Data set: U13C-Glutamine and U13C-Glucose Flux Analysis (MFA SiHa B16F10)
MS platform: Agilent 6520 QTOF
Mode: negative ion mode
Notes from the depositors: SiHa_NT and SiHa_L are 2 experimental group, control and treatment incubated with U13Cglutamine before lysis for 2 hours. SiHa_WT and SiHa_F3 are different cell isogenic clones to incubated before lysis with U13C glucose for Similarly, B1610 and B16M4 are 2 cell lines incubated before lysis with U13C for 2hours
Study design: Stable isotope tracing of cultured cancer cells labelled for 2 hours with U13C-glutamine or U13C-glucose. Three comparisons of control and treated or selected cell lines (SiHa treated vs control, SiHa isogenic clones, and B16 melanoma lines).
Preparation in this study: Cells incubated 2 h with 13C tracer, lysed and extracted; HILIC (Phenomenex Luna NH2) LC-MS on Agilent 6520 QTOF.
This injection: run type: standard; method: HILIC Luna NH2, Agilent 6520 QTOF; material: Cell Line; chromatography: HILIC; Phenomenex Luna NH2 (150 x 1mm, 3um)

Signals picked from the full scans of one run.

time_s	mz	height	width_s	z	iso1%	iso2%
674	447.273	7.5e2	10	-	-	-
675	275.106	1.6e3	29	-	-	-
675	327.021	1.1e3	38	-	-	-
675	288.069	8.1e2	30	-	-	-
676	289.060	1.2e3	15	-	-	-
677	304.061	1.3e3	87	-	-	-
677	186.973	9.4e2	34	-	-	-
677	326.026	7.4e2	58	-	-	-
678	997.013	8.9e2	76	-	-	-
678	334.142	8.8e2	13	-	-	-
678	392.289	8.3e2	42	-	-	-
678	461.286	7.7e2	34	-	-	-
679	331.103	9.7e2	44	-	-	-
679	285.047	9.3e2	13	-	-	-
680	339.033	1.0e3	68	-	-	-
680	318.149	9.3e2	13	-	-	-
680	347.098	8.2e2	12	-	-	-
681	263.004	7.6e2	19	-	-	-
682	288.066	8.6e2	15	-	-	-
682	178.974	8.2e2	53	-	-	-
684	443.132	1.2e3	15	-	-	-
685	161.009	1.4e3	19	-	-	-
687	352.036	7.3e2	11	-	-	-
688	61.989	1.0e3	24	-	-	-
689	442.136	9.2e2	28	-	-	-
689	209.069	8.7e2	38	-	-	-
690	234.922	9.7e2	13	-	-	-
690	211.074	8.3e2	46	-	-	-
690	290.062	8.2e2	12	-	-	-
690	404.223	7.3e2	17	-	-	-
694	274.056	1.2e3	9	-	-	-
694	245.041	9.4e2	24	-	-	-
695	447.270	7.8e2	28	-	-	-
697	146.028	1.3e3	61	-	-	-
698	285.045	1.1e3	21	-	-	-
699	406.159	1.2e3	49	-	-	-
699	318.147	1.2e3	24	-	-	-
703	208.937	8.2e2	12	-	-	-
704	171.140	1.2e3	19	-	-	-
706	198.962	1.6e3	20	-	-	-
706	465.169	1.2e3	10	-	-	-
706	635.209	9.3e2	159	-	-	-
706	261.126	8.6e2	16	-	-	-
706	392.293	8.0e2	12	-	-	-
707	339.036	9.0e2	11	-	-	-
708	192.069	1.4e3	114	-	-	-
709	473.282	7.4e2	13	-	-	-
710	249.031	1.6e3	25	-	-	-
710	274.056	1.2e3	30	-	-	-
711	599.233	9.1e2	46	-	-	-
711	202.052	8.3e2	70	-	-	-
711	161.012	7.7e2	13	-	-	-
712	164.970	8.6e2	19	-	-	-
712	254.905	8.2e2	27	-	-	-
712	314.925	8.2e2	17	-	-	-
712	958.970	7.8e2	22	-	-	-
714	345.091	1.1e3	45	-	-	-
714	158.949	9.8e2	17	-	-	-
714	201.022	9.3e2	8	-	-	-
715	177.035	1.7e3	35	-	-	-
715	235.181	1.4e3	79	-	-	-
715	275.105	1.4e3	106	-	-	-
715	345.097	7.3e2	11	-	-	-
717	433.296	9.3e2	7	-	-	-
718	334.142	8.9e2	30	-	-	-
718	216.919	8.8e2	19	-	-	-
719	331.266	1.5e3	17	-	-	-
719	473.281	9.7e2	12	-	-	-
719	286.907	9.6e2	12	-	-	-
719	204.970	8.9e2	14	-	-	-
720	289.064	1.5e3	61	-	-	-
720	291.100	1.1e3	34	-	-	-
722	211.078	9.4e2	11	-	-	-
723	255.022	9.4e2	9	-	-	-
723	432.261	7.7e2	62	-	-	-
724	257.044	1.4e3	23	-	-	-
724	263.009	1.1e3	15	-	-	-
724	339.033	7.3e2	27	-	-	-
725	253.020	1.5e3	219	-	-	-
725	276.940	1.3e3	25	-	-	-
725	227.202	1.2e3	59	-	-	-
726	161.009	9.1e2	23	-	-	-
726	254.907	8.4e2	6	-	-	-
726	258.985	8.2e2	15	-	-	-
726	261.127	7.8e2	41	-	-	-
727	181.007	1.2e3	20	-	-	-
727	142.020	1.1e3	58	-	-	-
728	304.064	8.2e2	55	-	-	-
728	158.953	7.8e2	26	-	-	-
728	209.067	7.3e2	43	-	-	-
729	473.287	7.6e2	27	-	-	-
730	292.891	9.5e2	58	-	-	-
730	202.053	9.2e2	13	-	-	-
730	353.142	7.4e2	20	-	-	-
731	270.938	1.2e3	42	-	-	-
731	204.968	1.1e3	11	-	-	-
731	162.959	9.5e2	61	-	-	-
731	230.922	8.6e2	5	-	-	-
732	443.132	1.2e3	108	-	-	-
732	465.158	1.0e3	21	-	-	-
